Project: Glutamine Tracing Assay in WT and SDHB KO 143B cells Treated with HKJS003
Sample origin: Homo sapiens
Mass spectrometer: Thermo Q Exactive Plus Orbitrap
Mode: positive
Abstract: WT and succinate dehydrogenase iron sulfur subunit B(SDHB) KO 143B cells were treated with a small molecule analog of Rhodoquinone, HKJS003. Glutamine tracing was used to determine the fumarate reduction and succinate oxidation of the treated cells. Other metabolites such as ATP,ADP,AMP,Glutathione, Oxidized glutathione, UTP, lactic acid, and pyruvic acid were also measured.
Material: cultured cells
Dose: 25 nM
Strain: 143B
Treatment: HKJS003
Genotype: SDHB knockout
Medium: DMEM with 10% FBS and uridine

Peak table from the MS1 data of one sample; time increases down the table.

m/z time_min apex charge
460.206 9.41 5.6e4 -
487.204 9.41 5.5e4 -
89.068 9.41 5.4e4 -
97.992 9.41 4.9e4 -
351.049 9.41 4.1e4 -
222.029 9.43 2.2e5 -
250.051 9.43 1.9e5 -
284.172 9.43 1.7e5 -
228.037 9.43 1.4e5 -
203.223 9.43 1.2e5 -
284.033 9.43 1.0e5 -
176.069 9.43 1.0e5 -
89.108 9.43 1.0e5 -
312.178 9.43 9.7e4 -
274.990 9.43 8.8e4 -
91.055 9.43 7.0e4 -
158.986 9.43 6.1e4 -
185.184 9.43 4.8e4 -
504.170 9.43 4.6e4 -
118.090 9.43 4.6e4 -
157.074 9.43 4.5e4 -
326.120 9.43 4.5e4 -
281.111 9.43 4.4e4 -
346.184 9.43 4.2e4 -
352.055 9.43 3.9e4 -
518.156 9.43 3.6e4 -
122.007 9.43 3.2e4 -
234.077 9.46 3.3e5 -
225.173 9.46 3.0e5 -
129.139 9.46 2.5e5 -
335.090 9.46 2.2e5 -
303.178 9.46 2.0e5 -
128.954 9.46 1.9e5 -
156.991 9.46 1.6e5 -
178.059 9.46 9.1e4 -
310.188 9.46 7.4e4 -
144.928 9.46 5.2e4 -
351.064 9.46 4.4e4 -
227.164 9.46 3.7e4 -
132.066 9.46 3.1e4 -
610.184 9.46 3.0e4 -
198.051 9.46 2.8e4 -
289.162 9.48 2.6e5 -
330.073 9.48 2.4e5 -
261.156 9.48 1.6e5 -
282.182 9.48 1.1e5 -
111.075 9.48 7.1e4 -
331.070 9.48 5.8e4 -
127.123 9.48 3.4e4 -
140.986 9.48 3.3e4 -
466.086 9.48 3.2e4 -
117.068 9.48 2.7e4 -
142.027 9.51 4.9e4 -
186.112 9.51 3.5e4 -
123.092 9.51 2.9e4 -
101.108 9.53 2.5e5 -
326.014 9.53 9.6e4 -
220.925 9.53 8.5e4 -
363.999 9.53 7.8e4 -
164.930 9.53 7.7e4 -
221.077 9.53 6.7e4 -
268.103 9.53 5.0e4 -
304.032 9.53 4.7e4 -
106.087 9.53 3.3e4 -
107.066 9.53 3.2e4 -
111.044 9.53 2.6e4 -
263.124 9.55 2.0e5 -
267.039 9.55 8.4e4 -
325.056 9.55 6.6e4 -
394.353 9.55 5.8e4 -
342.017 9.55 5.1e4 -
305.001 9.55 4.3e4 -
184.088 9.55 3.1e4 -
283.019 9.58 2.3e5 -
209.059 9.58 1.7e5 -
261.031 9.58 7.0e4 -
167.082 9.58 4.8e4 -
248.088 9.58 4.2e4 -
240.925 9.58 3.6e4 -
421.983 9.58 3.3e4 -
247.052 9.58 3.2e4 -
146.980 9.60 1.5e5 -
357.056 9.60 1.4e5 -
207.005 9.60 3.4e4 -
306.095 9.63 1.8e5 -
380.132 9.63 6.7e4 -
414.885 9.63 5.9e4 -
81.034 9.63 4.1e4 -
558.962 9.63 4.0e4 -
160.153 9.63 3.1e4 -
759.223 9.63 3.0e4 -
224.072 9.65 4.3e5 -
290.146 9.65 3.4e5 1
109.029 9.65 2.8e5 -
338.076 9.65 2.1e5 -
278.064 9.65 2.5e4 -
278.995 9.67 4.2e5 -
320.021 9.67 4.0e5 -
134.027 9.67 3.3e5 -
267.065 9.67 3.3e5 -
